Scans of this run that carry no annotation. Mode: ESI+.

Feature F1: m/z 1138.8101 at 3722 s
536.688|379 578.592|368 586.689|333 603.737|321 650.292|314 686.019|318 799.131|327 927.214|326 972.921|303 998.073|491 1002.804|406 1076.785|353 1120.625|735 1121.517|999

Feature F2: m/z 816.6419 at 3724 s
184.124|999 185.046|187 631.860|79 632.802|726 655.865|119 800.064|117

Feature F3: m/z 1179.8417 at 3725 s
367.332|394 396.457|307 431.842|251 548.801|346 654.717|329 694.030|234 804.485|401 806.031|258 901.197|232 1099.681|366 1122.953|507 1145.164|318 1161.494|325 1163.352|999

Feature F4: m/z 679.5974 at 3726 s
155.885|57 184.073|327 383.138|60 384.143|133 385.144|79 439.204|62 440.209|213 441.207|177 510.284|267 511.288|336 566.346|375 567.350|999 619.656|78 623.410|97

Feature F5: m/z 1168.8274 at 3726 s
464.426|68 566.613|109 582.637|71 583.509|73 632.796|89 654.770|69 682.911|255 694.887|71 918.037|87 1007.107|498 1088.058|999 1088.709|492 1144.712|88 1151.386|244

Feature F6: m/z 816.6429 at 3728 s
184.169|999 185.048|110 631.813|585 654.921|38 798.941|66

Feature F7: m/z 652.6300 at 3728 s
264.268|151 265.252|59 268.263|38 282.279|281 286.274|35 300.289|310 318.300|154 335.330|33 616.601|125 634.611|999

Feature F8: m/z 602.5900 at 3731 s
252.268|124 264.268|999 282.279|182 584.574|40 602.584|67

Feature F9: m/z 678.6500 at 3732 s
184.073|39 383.141|50 384.144|58 439.203|93 440.206|133 509.280|111 510.285|259 565.343|251 566.347|999 622.409|148

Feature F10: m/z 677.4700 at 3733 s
565.559|107 621.594|999 622.351|47

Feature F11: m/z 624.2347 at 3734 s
149.045|504 167.055|179 209.012|35 221.084|999 225.043|889 227.022|60 239.094|605 281.051|234 295.103|386 299.061|440 313.113|69 355.069|89 359.029|50 369.121|95

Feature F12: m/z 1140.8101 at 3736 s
262.947|188 556.551|512 653.588|236 709.969|372 745.455|177 838.033|184 1023.785|476 1043.237|183 1048.567|286 1051.385|447 1087.377|214 1105.204|281 1123.142|999 1124.174|286

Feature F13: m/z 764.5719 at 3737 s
102.128|30 184.073|999 185.077|199 186.077|115 266.284|511 292.300|173 294.315|315 320.331|46

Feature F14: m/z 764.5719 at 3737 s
184.069|999 185.105|243 266.326|462 465.534|156 467.524|264 491.572|530 575.798|171 577.746|149 579.732|933 677.689|175 732.635|122 746.098|255 747.038|359 747.875|135

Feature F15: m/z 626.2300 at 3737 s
149.045|671 167.055|213 221.084|999 222.085|301 223.080|417 225.042|955 226.043|216 227.038|349 239.094|666 241.091|325 295.102|271 297.100|329 299.062|302 301.058|247

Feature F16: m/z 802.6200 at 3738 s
184.189|149 659.867|69 660.900|122 661.858|999 662.549|42

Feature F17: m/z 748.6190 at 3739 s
184.176|999 185.153|51 607.807|419 730.937|46

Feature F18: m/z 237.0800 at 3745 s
116.968|999 134.979|95 195.036|732

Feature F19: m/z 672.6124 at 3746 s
364.405|36 413.416|77 563.761|69 612.844|39 614.892|34 636.976|71 637.821|201 653.843|41 654.835|552 655.764|999 656.440|33

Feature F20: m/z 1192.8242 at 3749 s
505.613|115 531.706|114 591.579|107 826.689|147 827.617|106 907.053|141 995.058|111 1028.976|113 1030.871|999 1045.220|221 1075.170|138 1133.314|224 1143.456|155 1175.246|730

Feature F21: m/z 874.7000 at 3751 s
104.107|117 162.808|40 184.073|999 246.088|103 307.218|40 355.193|63 422.198|41 455.114|46 624.362|54 667.229|43 689.632|353 764.157|41 847.273|44 874.688|85

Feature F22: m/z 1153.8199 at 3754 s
457.808|535 543.539|460 544.296|389 567.633|905 652.176|410 664.001|430 937.129|479 950.020|742 1003.785|367 1073.653|487 1094.606|468 1110.879|440 1135.744|537 1136.539|999

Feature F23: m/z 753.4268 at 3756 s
390.420|259 414.500|53 473.574|52 612.906|80 628.859|999 629.856|569 655.790|83 693.564|62 697.828|81 709.741|763 710.823|384 735.049|103 735.898|231 736.677|75

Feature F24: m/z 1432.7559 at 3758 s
814.907|633 821.896|999 1031.248|541 1067.019|806 1112.039|600 1134.175|672 1151.272|650 1232.222|606 1310.660|773 1359.166|641 1372.474|557 1415.988|561 1416.647|904 1430.982|801

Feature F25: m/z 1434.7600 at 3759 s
646.852|440 750.708|530 796.922|926 861.881|490 934.053|392 1068.101|831 1104.691|496 1127.052|448 1245.817|387 1315.444|521 1373.262|999 1395.347|917 1400.587|761 1416.677|823

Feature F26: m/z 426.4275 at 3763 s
292.968|59 296.316|162 313.374|130 349.286|70 367.290|135 368.455|61 371.371|50 383.397|103 391.430|104 397.677|324 407.769|123 408.499|995 409.425|999 417.494|119

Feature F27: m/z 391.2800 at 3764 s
109.131|88 113.138|261 121.118|94 131.126|59 135.105|94 145.132|81 149.089|974 163.151|59 167.080|196 173.169|86 177.179|61 219.246|49 261.130|262 279.247|999

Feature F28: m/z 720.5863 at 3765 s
184.118|999 185.124|54 578.776|59 579.730|279 660.799|39 685.916|71 701.939|72 702.875|205 703.891|69

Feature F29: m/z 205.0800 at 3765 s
122.133|71 139.082|48 149.138|999 149.839|169 154.020|39 164.071|228

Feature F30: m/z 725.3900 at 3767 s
340.087|435 350.345|46 352.237|37 707.636|193 708.554|999

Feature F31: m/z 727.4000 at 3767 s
249.828|36 332.864|36 333.662|216 340.253|89 341.244|160 342.231|144 708.422|48 709.404|208 710.536|999

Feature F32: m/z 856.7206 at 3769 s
106.910|77 146.981|127 184.073|312 190.059|59 198.774|53 397.938|52 580.156|56 588.654|49 599.600|52 672.618|114 673.629|999 676.662|197 752.200|59 797.620|280

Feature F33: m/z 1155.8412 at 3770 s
543.684|199 545.896|162 692.712|193 916.578|225 921.121|237 983.922|217 994.075|207 997.234|198 1010.321|280 1036.155|166 1114.973|166 1124.361|184 1138.155|999 1147.112|366

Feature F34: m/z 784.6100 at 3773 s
184.073|999 391.321|132 392.324|253 393.327|185 643.601|52

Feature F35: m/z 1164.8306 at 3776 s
292.123|91 342.201|136 535.715|200 569.424|134 588.691|94 652.936|115 661.125|145 678.979|898 679.834|124 808.752|134 1002.118|320 1003.026|999 1128.081|412 1148.546|123

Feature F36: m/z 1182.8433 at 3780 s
326.280|314 569.540|436 594.666|324 679.325|362 697.050|999 697.724|424 757.904|488 841.273|477 859.129|628 926.082|330 1047.161|541 1054.565|528 1164.319|432 1165.280|776

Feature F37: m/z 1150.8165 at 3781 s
501.688|214 504.781|194 547.494|412 548.608|856 592.613|123 629.805|128 647.093|146 663.974|354 808.240|135 920.220|255 989.028|587 1008.971|278 1107.492|182 1133.398|999

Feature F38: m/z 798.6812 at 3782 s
184.141|305 309.364|110 459.519|82 618.839|42 657.812|999 739.888|111 780.937|191

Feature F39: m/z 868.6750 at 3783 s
184.202|999 661.821|89 683.870|489 770.991|43 781.968|109 808.997|43 810.016|53 851.038|57

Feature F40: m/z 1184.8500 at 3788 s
697.883|144 699.065|70 813.121|67 833.649|64 901.017|101 1023.065|999 1023.985|217 1025.965|64 1097.254|94 1103.172|77 1125.098|123 1153.007|70 1167.218|412 1168.145|61

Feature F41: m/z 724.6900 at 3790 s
600.015|36 600.922|49 605.833|59 623.564|121 666.886|387 679.589|999 680.864|46 681.734|289 689.857|72 705.994|263 706.885|309 707.769|127

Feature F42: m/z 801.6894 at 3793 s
184.176|999 660.843|209 783.925|280

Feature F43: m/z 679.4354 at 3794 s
567.467|327 622.146|36 622.962|142 623.610|999 660.922|329 661.881|221

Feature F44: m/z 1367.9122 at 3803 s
548.777|499 575.615|240 578.710|274 795.162|460 820.821|579 821.745|546 822.800|999 844.115|254 1147.090|280 1165.425|327 1323.913|425 1349.748|310 1350.432|882 1360.375|405

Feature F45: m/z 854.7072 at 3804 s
184.073|999 185.077|85 671.613|296 795.606|212

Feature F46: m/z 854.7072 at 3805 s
184.208|85 713.874|188 794.866|101 795.899|999 796.862|36 837.005|80 837.930|34

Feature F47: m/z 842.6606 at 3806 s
184.151|828 185.131|122 657.755|100 658.821|999 785.918|31 825.899|95

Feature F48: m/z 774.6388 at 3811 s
184.185|999 185.156|41 436.413|30 589.806|31 632.935|32 633.843|729 731.926|32 755.987|44 756.959|125

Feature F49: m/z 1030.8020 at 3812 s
428.437|703 430.496|108 432.525|138 444.497|152 470.561|101 579.749|147 625.726|120 721.766|179 723.718|999 749.799|205 935.997|231 971.232|114 1013.096|394 1013.859|333

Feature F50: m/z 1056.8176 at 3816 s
428.486|255 470.526|300 498.542|300 603.935|336 604.874|667 605.846|681 749.761|453 881.968|565 896.064|289 916.197|306 959.179|333 994.303|260 1039.397|999 1048.536|235

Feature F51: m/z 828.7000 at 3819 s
184.061|999 184.994|191 643.808|220 666.969|60 685.781|38 686.907|52 687.903|474 769.939|48 810.865|367 811.752|56

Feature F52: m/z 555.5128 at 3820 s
173.197|246 201.225|999 202.162|79 219.239|111 520.754|51 536.953|113 537.795|179 538.737|217

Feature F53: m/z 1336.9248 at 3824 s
547.887|265 736.538|283 943.728|232 1128.142|261 1218.409|195 1231.300|254 1258.503|287 1279.408|219 1280.328|204 1288.582|251 1289.525|232 1309.914|499 1318.261|314 1319.598|999

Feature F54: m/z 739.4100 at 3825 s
340.133|314 606.746|77 608.898|175 618.918|46 619.812|62 640.796|44 641.867|50 683.721|44 721.133|155 722.397|999

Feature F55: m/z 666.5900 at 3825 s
280.263|34 282.279|37 300.288|32 311.294|999 630.607|38 647.725|39 648.621|273

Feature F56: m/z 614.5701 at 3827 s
106.911|49 264.267|76 292.300|304 296.332|47 297.334|79 370.367|60 371.370|97 385.392|81 399.402|78 427.432|66 483.536|63 496.544|172 497.548|999 551.593|375

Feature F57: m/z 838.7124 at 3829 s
146.982|196 184.073|386 207.998|166 631.561|49 654.614|138 655.619|999 773.531|31 779.611|536

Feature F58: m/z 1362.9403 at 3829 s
454.766|406 689.665|384 761.205|378 806.085|332 817.771|358 819.529|454 842.361|479 891.419|552 971.607|571 1093.197|550 1097.054|407 1159.119|903 1221.480|999 1343.829|584

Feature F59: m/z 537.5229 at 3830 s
123.157|135 155.175|310 169.204|267 257.295|103 282.303|176 478.950|66 495.736|108 501.740|130 504.229|268 508.758|227 509.837|371 518.772|348 519.702|999 520.359|932

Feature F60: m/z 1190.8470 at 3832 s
358.136|573 685.974|457 686.862|999 702.889|702 703.852|690 863.004|252 915.006|321 1027.232|475 1028.129|372 1029.062|693 1049.697|465 1118.705|375 1135.491|395 1173.453|837

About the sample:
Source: Homo sapiens
MS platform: LTQ Orbitrap Velos
Treatment: icMERS-CoV infection
Method: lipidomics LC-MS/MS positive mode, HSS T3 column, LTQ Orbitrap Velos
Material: primary human airway epithelial cells
Time: 12 h
Title: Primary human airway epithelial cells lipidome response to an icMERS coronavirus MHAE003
